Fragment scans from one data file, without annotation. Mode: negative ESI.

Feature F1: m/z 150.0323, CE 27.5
150.0322	43
136.0166	22
121.0296	100
107.0505	4
93.0346	11
71.0138	4

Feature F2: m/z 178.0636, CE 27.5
163.0401	100
135.0453	74
107.0503	5
87.0088	7

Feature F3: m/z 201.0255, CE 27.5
201.0254	12
157.0355	7
59.0138	100

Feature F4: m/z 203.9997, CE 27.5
61.9883	100

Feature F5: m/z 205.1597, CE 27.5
205.1596	100
189.1286	1

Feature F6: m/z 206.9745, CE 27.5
206.9744	7
61.9883	100

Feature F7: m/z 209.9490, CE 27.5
209.9490	27
61.9883	100

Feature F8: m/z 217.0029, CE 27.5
217.0031	24
174.9926	28
59.0138	100

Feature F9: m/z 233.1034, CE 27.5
233.1033	94
218.0736	7
217.0720	100
149.0096	74
134.9941	7
74.9906	10

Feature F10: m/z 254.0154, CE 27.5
70.2090	7
61.9883	100

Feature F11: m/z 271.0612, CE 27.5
271.0599	79
256.0737	5
253.0504	5
243.0656	11
241.0501	5
229.0494	7
228.0426	22
227.0712	16
227.0367	6
203.0715	38
201.0556	5
199.0762	8
187.0406	6
185.0607	24
183.0451	5
165.0195	29
164.0116	76
161.0608	12
159.0450	10
157.0662	9
149.0240	5
146.0376	7
137.0244	100
133.0296	26
125.0973	7
125.0246	7
124.0167	6
123.0453	50
121.0298	6
120.0220	6
109.0296	19
108.0219	16
95.0505	7
93.0347	15
83.0139	11
69.0344	5

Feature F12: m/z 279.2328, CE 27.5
279.2329	100
235.0998	1
96.9602	1
59.0138	1

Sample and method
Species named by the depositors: Arundina graminifolia
Acquired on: Q Exactive
Study: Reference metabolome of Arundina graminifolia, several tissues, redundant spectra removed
